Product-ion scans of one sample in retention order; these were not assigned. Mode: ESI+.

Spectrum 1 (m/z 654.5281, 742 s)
[654.5324,0.12]
[652.5667,0.03]
[651.5460,0.09]
[369.2384,0.04]
[343.2314,0.04]
[339.1089,0.09]
[338.1065,0.35]
[337.1026,1.00]
[317.1637,0.04]
[309.2768,0.09]
[133.1005,0.04]

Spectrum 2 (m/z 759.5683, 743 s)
[759.5754,0.39]
[737.5012,0.43]
[679.4615,0.45]
[621.4230,0.40]
[563.3775,0.59]
[505.3315,0.64]
[409.2627,0.40]
[291.2172,0.42]
[233.1745,1.00]
[215.1455,0.45]
[175.1309,0.79]
[157.1235,0.63]
[117.0893,0.44]
[115.0779,0.48]

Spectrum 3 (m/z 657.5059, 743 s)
[657.5089,0.10]
[655.5279,0.37]
[654.5341,0.33]
[371.2496,0.12]
[370.2317,0.07]
[361.2289,0.09]
[343.2199,0.27]
[329.2131,0.13]
[317.1707,0.14]
[311.2911,0.27]
[310.2777,0.11]
[309.2779,1.00]
[283.2587,0.15]
[109.1076,0.06]

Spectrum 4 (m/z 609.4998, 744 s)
[609.5043,1.00]
[607.4963,0.19]
[355.0777,0.07]
[329.2066,0.25]
[327.1935,0.07]
[309.2790,0.14]
[299.1644,0.08]
[284.2582,0.07]
[278.1856,0.08]
[271.2407,0.09]
[267.1590,0.08]
[226.9520,0.12]
[197.0768,0.08]
[173.1211,0.07]

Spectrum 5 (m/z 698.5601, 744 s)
[698.5596,1.00]
[696.5814,0.33]
[696.5400,0.12]
[695.5781,0.36]
[632.4645,0.06]
[560.5156,0.08]
[441.2985,0.07]
[411.2574,0.07]
[387.2547,0.11]
[385.2367,0.06]
[307.2642,0.08]
[283.2642,0.19]
[282.2834,0.08]
[226.9511,0.09]

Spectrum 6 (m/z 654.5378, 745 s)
[654.5358,0.29]
[652.5511,0.07]
[651.5490,0.13]
[369.2404,0.04]
[343.2253,0.05]
[339.1076,0.10]
[338.1066,0.41]
[337.1033,1.00]
[317.1709,0.05]
[309.2784,0.05]

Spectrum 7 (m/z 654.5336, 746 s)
[654.5356,0.12]
[652.5601,0.06]
[651.5552,0.05]
[651.5125,0.04]
[373.2350,0.04]
[369.2352,0.05]
[343.2185,0.03]
[339.1113,0.05]
[338.1070,0.30]
[337.1049,1.00]
[317.1702,0.04]
[309.2825,0.05]
[283.2636,0.06]

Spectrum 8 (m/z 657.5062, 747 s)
[657.5025,0.54]
[655.5314,0.54]
[654.5432,0.44]
[395.3654,0.12]
[371.2522,0.21]
[359.2216,0.12]
[345.2615,0.13]
[329.2003,0.13]
[317.1725,0.69]
[311.2958,0.39]
[310.2815,0.33]
[309.2752,1.00]
[283.2674,0.17]
[249.1057,0.17]

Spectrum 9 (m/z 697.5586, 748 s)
[697.5519,1.00]
[695.5820,0.36]
[694.5491,0.04]
[679.5211,0.04]
[631.4721,0.04]
[441.3031,0.04]
[413.3090,0.06]
[413.2831,0.04]
[411.2437,0.06]
[387.2532,0.08]
[339.2246,0.04]
[307.2727,0.03]
[283.2683,0.10]
[203.1006,0.04]

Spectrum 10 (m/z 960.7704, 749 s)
[960.7761,0.27]
[957.6809,0.08]
[956.7039,0.14]
[485.9431,0.07]
[361.2387,0.08]
[354.3180,0.08]
[331.2339,0.09]
[310.2794,0.45]
[309.2766,1.00]
[293.2068,0.08]
[226.9865,0.08]
[225.1664,0.07]
[189.1113,0.08]
[155.1031,0.08]

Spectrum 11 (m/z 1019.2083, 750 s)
[1019.2056,0.62]
[1017.2385,0.77]
[1016.7223,1.00]
[1016.2273,0.63]
[796.5430,0.13]
[737.5137,0.16]
[505.3268,0.15]
[503.3210,0.12]
[486.3033,0.12]
[389.2684,0.15]
[302.7021,0.13]
[273.1920,0.14]
[244.1645,0.17]
[117.0918,0.41]

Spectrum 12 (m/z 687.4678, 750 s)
[687.4658,0.40]
[685.5253,0.17]
[685.4344,1.00]
[679.4551,0.27]
[667.6356,0.17]
[666.6342,0.19]
[622.4226,0.13]
[621.4161,0.31]
[563.3765,0.24]
[505.3281,0.27]
[496.3288,0.17]
[447.2913,0.35]
[389.2551,0.13]
[117.0911,0.17]

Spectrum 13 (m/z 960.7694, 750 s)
[960.7689,0.27]
[958.7818,0.07]
[958.7347,0.09]
[957.7556,0.11]
[956.7625,0.07]
[417.2623,0.08]
[397.3259,0.08]
[367.1523,0.07]
[337.1001,0.09]
[310.2794,0.22]
[309.2811,1.00]
[209.1508,0.08]
[175.1491,0.07]
[173.1383,0.09]

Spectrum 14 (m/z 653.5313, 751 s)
[653.5297,0.22]
[651.5527,0.07]
[339.1050,0.05]
[338.1057,0.17]
[337.1039,1.00]

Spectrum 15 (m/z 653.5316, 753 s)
[653.5312,0.31]
[651.5472,0.08]
[339.1085,0.05]
[338.1071,0.18]
[337.1040,1.00]

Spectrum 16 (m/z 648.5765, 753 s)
[338.1070,0.14]
[337.1041,1.00]
[283.2616,0.04]
[256.2389,0.05]
[255.2313,0.46]

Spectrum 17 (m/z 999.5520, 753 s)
[686.4289,0.05]
[685.4373,0.11]
[338.1096,0.17]
[337.1022,1.00]

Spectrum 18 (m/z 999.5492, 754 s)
[686.4363,0.04]
[685.4338,0.11]
[338.1064,0.17]
[337.1029,1.00]

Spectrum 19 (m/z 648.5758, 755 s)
[338.1081,0.10]
[337.1030,1.00]
[283.2607,0.12]
[256.2320,0.08]
[255.2302,0.46]

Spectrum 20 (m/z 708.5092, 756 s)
[705.5460,0.09]
[687.1383,0.12]
[665.4561,0.08]
[664.4587,0.25]
[663.4494,0.49]
[609.4023,0.10]
[608.3901,0.19]
[607.3879,0.69]
[552.3315,0.27]
[551.3288,0.73]
[495.2617,0.55]
[439.2032,0.09]
[366.1374,0.21]
[365.1340,1.00]

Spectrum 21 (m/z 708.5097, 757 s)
[706.5547,0.08]
[686.8036,0.11]
[664.4539,0.26]
[663.4537,0.66]
[609.3986,0.18]
[608.3922,0.38]
[607.3909,0.73]
[552.3320,0.23]
[551.3295,0.91]
[496.2648,0.10]
[495.2640,0.45]
[366.1373,0.22]
[365.1337,1.00]
[337.1024,0.11]

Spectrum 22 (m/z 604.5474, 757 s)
[540.4130,0.06]
[371.1185,0.04]
[367.0931,0.05]
[365.1425,0.17]
[337.1110,0.04]
[317.8598,0.04]
[309.2983,0.05]
[309.2737,0.04]
[261.1078,0.05]
[256.2322,0.17]
[255.2316,1.00]
[205.0537,0.05]
[197.0815,0.09]
[193.1580,0.05]

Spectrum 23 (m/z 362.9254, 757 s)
[361.2116,0.08]
[361.1477,0.08]
[305.1001,0.09]
[249.1414,0.09]
[243.1007,0.44]
[226.9489,0.08]
[164.0778,0.22]
[163.0766,1.00]
[158.9637,0.09]
[107.0378,0.10]
[106.0330,0.25]
[105.0333,0.85]
[91.0517,0.11]
[90.9774,0.28]

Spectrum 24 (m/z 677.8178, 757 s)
[664.4542,0.30]
[663.4507,1.00]
[608.3931,0.13]
[607.3898,0.49]
[551.3269,0.19]
[495.2635,0.04]
[366.1372,0.08]
[365.1351,0.38]
[337.1054,0.18]

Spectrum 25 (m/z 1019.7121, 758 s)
[1019.7030,0.70]
[1017.7291,0.22]
[1017.2339,0.69]
[1016.7383,1.00]
[1016.2285,0.48]
[795.5484,0.27]
[737.4933,0.17]
[663.4552,0.32]
[355.2811,0.14]
[244.1668,0.14]
[215.1493,0.16]
[206.1383,0.16]
[175.1298,0.20]
[117.0896,0.25]

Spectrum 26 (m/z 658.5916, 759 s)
[656.5364,0.25]
[655.5338,0.29]
[495.2601,0.22]
[373.2375,0.15]
[346.2040,0.14]
[345.2011,0.13]
[343.2317,0.16]
[318.1746,0.25]
[317.1731,0.85]
[312.2956,0.18]
[311.2916,0.31]
[310.2829,0.34]
[309.2777,1.00]
[227.1978,0.14]

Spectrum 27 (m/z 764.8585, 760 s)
[764.8591,1.00]
[762.5548,0.36]
[679.4637,0.53]
[563.3765,0.43]
[505.3488,0.34]
[447.2947,0.47]
[438.2861,0.38]
[302.2077,0.47]
[233.1733,0.51]
[186.1212,0.43]
[175.1314,0.36]
[157.1212,0.33]
[117.0909,0.43]
[115.0753,0.36]

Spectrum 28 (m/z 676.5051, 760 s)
[673.5504,0.03]
[663.4534,0.44]
[607.3892,0.28]
[551.3344,0.09]
[389.2539,0.05]
[366.1399,0.11]
[365.1352,1.00]
[338.1073,0.10]
[337.1041,0.49]
[226.9531,0.09]
[175.1354,0.03]
[117.0922,0.03]

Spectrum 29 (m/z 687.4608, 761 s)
[687.4590,0.19]
[685.4343,1.00]
[679.4620,0.10]
[621.4189,0.05]
[563.3704,0.08]
[506.3369,0.05]
[505.3322,0.07]
[447.2903,0.12]
[438.2856,0.06]
[380.2458,0.08]
[273.1843,0.06]
[233.1743,0.08]
[186.1236,0.08]
[175.1319,0.08]

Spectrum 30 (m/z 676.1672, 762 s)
[673.5361,0.07]
[663.4513,0.18]
[607.3867,0.12]
[505.3303,0.04]
[366.1359,0.15]
[365.1340,1.00]
[338.1093,0.06]
[337.1044,0.49]
[233.1721,0.04]
[175.1363,0.04]

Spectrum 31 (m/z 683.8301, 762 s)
[679.4572,0.68]
[664.4544,0.80]
[663.4510,0.62]
[621.4163,0.58]
[607.3869,0.60]
[563.3760,0.57]
[505.3322,0.50]
[447.2921,0.68]
[389.2462,0.45]
[366.1412,0.48]
[291.2149,0.44]
[233.1745,0.94]
[175.1319,1.00]
[117.0916,0.86]

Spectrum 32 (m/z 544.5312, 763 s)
[542.3759,0.06]
[338.1035,0.06]
[337.1064,0.12]
[284.2627,0.14]
[283.2620,1.00]
[272.9836,0.05]
[255.2362,0.06]
[252.9488,0.07]
[216.9283,0.06]
[205.0407,0.07]
[176.0821,0.06]
[142.0673,0.06]
[131.0866,0.05]
[101.0585,0.09]

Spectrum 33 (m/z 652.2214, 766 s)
[339.1135,0.04]
[338.1091,0.19]
[337.1034,1.00]
[256.2334,0.03]
[255.2297,0.05]
[183.1033,0.03]

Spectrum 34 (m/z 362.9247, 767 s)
[327.2619,0.06]
[243.1056,0.17]
[215.0885,0.08]
[164.0789,0.40]
[163.0746,1.00]
[158.9667,0.08]
[107.0379,0.09]
[105.0338,0.69]
[90.9747,0.16]

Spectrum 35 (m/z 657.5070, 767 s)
[657.5044,0.62]
[655.5325,0.32]
[654.5355,0.73]
[361.2318,0.14]
[345.2444,0.15]
[343.2287,0.13]
[319.1740,0.10]
[318.1736,0.34]
[317.1697,1.00]
[309.2775,0.41]
[307.2592,0.25]
[283.2677,0.12]
[263.0875,0.11]
[259.0790,0.10]

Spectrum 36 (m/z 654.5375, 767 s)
[654.5313,0.17]
[652.5544,0.08]
[651.5457,0.05]
[340.1089,0.03]
[338.1073,0.42]
[337.1018,1.00]
[317.1755,0.06]
[307.2651,0.03]
[195.1035,0.04]

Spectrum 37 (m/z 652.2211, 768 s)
[338.1070,0.18]
[337.1030,1.00]
[256.2357,0.05]
[255.2316,0.07]

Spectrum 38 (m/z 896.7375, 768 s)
[894.7140,0.30]
[893.7273,0.40]
[893.6514,0.10]
[757.5579,0.09]
[583.4655,0.11]
[417.2715,0.09]
[395.3691,0.09]
[365.1361,0.23]
[284.2637,0.13]
[283.2593,1.00]
[233.1767,0.08]
[183.1173,0.09]
[177.1140,0.09]
[133.1003,0.09]

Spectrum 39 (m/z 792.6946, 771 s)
[790.6763,0.14]
[790.5610,0.10]
[693.5372,0.07]
[505.3524,0.08]
[462.3881,0.07]
[312.2952,0.18]
[311.2936,1.00]
[289.2061,0.08]
[284.1814,0.08]
[239.1429,0.07]
[201.1617,0.07]
[149.1354,0.07]
[135.1160,0.10]
[109.1021,0.13]

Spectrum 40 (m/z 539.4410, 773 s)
[539.4414,0.45]
[311.2897,0.04]
[282.2738,0.09]
[264.1370,0.03]
[255.1705,0.06]
[228.1447,0.09]
[227.1388,1.00]
[205.1945,0.04]
[179.1034,0.04]
[145.1010,0.04]
[137.0936,0.03]
[123.0849,0.04]
[121.0952,0.04]
[119.0809,0.04]

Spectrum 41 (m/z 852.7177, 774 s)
[852.7154,0.40]
[850.6921,0.20]
[849.6846,0.29]
[567.4256,0.14]
[566.4286,0.14]
[565.4172,0.17]
[541.4517,0.11]
[540.4517,0.10]
[539.4404,0.44]
[338.1108,0.19]
[337.1044,0.62]
[284.2630,0.29]
[283.2609,1.00]
[159.1180,0.13]

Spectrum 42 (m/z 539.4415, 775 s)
[539.4396,0.53]
[522.5087,0.04]
[228.1385,0.09]
[227.1406,1.00]
[200.9526,0.05]
[164.9189,0.04]

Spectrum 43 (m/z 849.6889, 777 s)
[849.6959,0.52]
[847.6708,0.32]
[567.4200,0.10]
[565.4343,0.09]
[413.3793,0.13]
[353.2446,0.11]
[338.7172,0.11]
[337.1050,0.35]
[284.2656,0.20]
[283.2645,1.00]
[267.1491,0.11]
[121.1051,0.09]
[109.1108,0.09]
[99.1203,0.12]

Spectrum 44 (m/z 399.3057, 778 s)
[399.3079,1.00]
[381.2311,0.08]
[357.3343,0.08]
[247.2353,0.08]
[244.1143,0.13]
[197.1296,0.05]
[185.1321,0.13]
[179.9776,0.12]
[157.1030,0.08]
[133.0922,0.07]

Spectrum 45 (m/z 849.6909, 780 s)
[849.6864,0.38]
[847.6701,0.35]
[680.4649,0.10]
[565.4175,0.22]
[561.3998,0.12]
[539.4399,0.12]
[531.3860,0.12]
[283.2606,1.00]
[217.1566,0.12]
[189.0936,0.15]
[167.0591,0.10]
[149.1341,0.14]
[133.0811,0.16]
[119.0512,0.10]

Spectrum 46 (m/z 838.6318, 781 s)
[838.6365,0.66]
[836.7172,0.18]
[835.6175,0.18]
[795.5452,0.20]
[525.3553,0.19]
[467.3102,0.17]
[447.2883,0.31]
[389.2468,0.16]
[331.2064,0.14]
[311.2924,1.00]
[233.1755,0.14]
[226.9509,0.20]
[117.0944,0.14]
[115.0756,0.20]

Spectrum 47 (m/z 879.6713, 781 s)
[879.6737,0.44]
[877.8945,0.12]
[877.6773,1.00]
[877.3859,0.15]
[876.7058,0.18]
[875.7018,0.15]
[525.3519,0.16]
[509.3762,0.12]
[380.2314,0.11]
[365.1381,0.15]
[337.1023,0.16]
[311.2925,0.39]
[309.2736,0.75]
[209.1533,0.16]

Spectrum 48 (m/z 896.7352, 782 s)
[896.7364,0.35]
[894.6996,0.10]
[893.6963,0.10]
[838.6365,0.05]
[349.1922,0.06]
[284.2668,0.31]
[283.2628,1.00]
[226.9521,0.07]
[207.1050,0.07]
[195.0536,0.05]
[183.2101,0.06]
[177.1146,0.10]
[163.0805,0.06]
[149.1355,0.06]

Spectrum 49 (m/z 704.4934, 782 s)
[701.5505,0.10]
[620.3929,0.05]
[505.3394,0.07]
[467.3047,0.06]
[447.2893,0.09]
[389.2588,0.07]
[366.1367,0.09]
[365.1355,1.00]
[233.1745,0.07]
[197.1139,0.05]
[175.1313,0.09]
[157.1251,0.07]
[117.0900,0.11]
[115.0726,0.06]

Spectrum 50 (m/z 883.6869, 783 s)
[883.6909,1.00]
[881.6832,0.52]
[880.6669,0.23]
[814.5651,0.09]
[601.4942,0.09]
[599.4460,0.10]
[508.3387,0.11]
[365.1293,0.26]
[311.2934,0.18]
[310.2886,0.15]
[252.1313,0.10]
[223.0856,0.09]
[214.1338,0.13]
[123.0389,0.09]

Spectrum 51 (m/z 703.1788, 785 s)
[701.5573,0.10]
[679.4542,0.13]
[505.3320,0.17]
[447.2979,0.10]
[389.2481,0.11]
[365.1351,1.00]
[307.2635,0.09]
[291.2130,0.17]
[233.1718,0.19]
[186.1261,0.12]
[176.1376,0.09]
[175.1335,0.27]
[157.1207,0.11]
[117.0911,0.27]

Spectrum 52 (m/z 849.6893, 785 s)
[849.6894,0.57]
[847.6688,0.32]
[846.7010,0.11]
[565.4160,0.18]
[395.3696,0.10]
[345.2472,0.10]
[284.2615,0.17]
[283.2611,1.00]
[251.1217,0.11]
[207.1031,0.11]
[177.1106,0.25]
[173.1199,0.09]
[163.0820,0.12]
[133.0854,0.10]

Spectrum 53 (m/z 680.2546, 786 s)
[367.1391,0.03]
[366.1399,0.22]
[365.1351,1.00]
[338.1069,0.12]
[337.1037,0.43]

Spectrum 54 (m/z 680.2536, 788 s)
[367.1403,0.03]
[366.1390,0.27]
[365.1356,1.00]
[338.1058,0.08]
[337.1038,0.48]

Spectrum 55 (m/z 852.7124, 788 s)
[852.7109,0.36]
[850.6855,0.08]
[849.7015,0.18]
[808.0151,0.07]
[567.4515,0.07]
[565.4158,0.08]
[539.4779,0.07]
[395.3732,0.08]
[365.1362,0.08]
[337.1086,0.17]
[284.2656,0.23]
[283.2619,1.00]
[173.1292,0.08]
[159.0812,0.06]

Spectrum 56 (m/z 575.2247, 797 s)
[374.8405,0.04]
[366.1349,0.17]
[365.1326,0.73]
[339.1104,0.08]
[338.1038,0.21]
[337.1036,1.00]
[306.8520,0.06]
[288.9438,0.04]
[262.1106,0.11]
[261.2780,0.04]
[261.1090,0.51]
[233.0722,0.12]
[226.9512,0.08]
[204.9649,0.05]

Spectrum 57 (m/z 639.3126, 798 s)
[522.0277,0.05]
[472.8511,0.06]
[337.1027,0.68]
[327.2043,0.05]
[326.2038,0.11]
[325.1942,1.00]
[325.1514,0.06]
[301.2455,0.06]
[300.8618,0.09]
[295.1323,0.05]
[288.8957,0.05]
[284.8447,0.05]
[202.0332,0.05]
[158.9640,0.05]

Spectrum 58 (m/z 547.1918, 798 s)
[338.1078,0.16]
[337.1046,1.00]
[234.0893,0.04]
[233.0760,0.11]

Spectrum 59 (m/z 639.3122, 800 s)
[537.0052,0.06]
[518.6873,0.08]
[339.1150,0.13]
[338.1130,0.09]
[337.1017,0.64]
[331.8220,0.06]
[326.1996,0.12]
[325.1982,1.00]
[311.2866,0.07]
[306.9357,0.06]
[270.1317,0.07]
[261.1108,0.07]
[260.8669,0.07]
[90.9753,0.06]

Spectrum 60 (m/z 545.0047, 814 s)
[483.0195,0.07]
[437.7299,0.07]
[417.0883,0.19]
[403.0692,0.06]
[399.0738,0.27]
[398.7899,0.06]
[391.7286,0.08]
[338.1013,0.18]
[337.1015,1.00]
[270.8736,0.07]
[249.0401,0.07]
[233.0782,0.25]
[150.0636,0.07]
[149.0618,0.16]

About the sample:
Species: Homo sapiens
Acquired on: maXis
Study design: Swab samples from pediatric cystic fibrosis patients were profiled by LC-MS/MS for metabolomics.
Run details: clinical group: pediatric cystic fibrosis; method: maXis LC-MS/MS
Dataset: Pediatric CF samples
Tags: Cystic fibrosis, pediatric
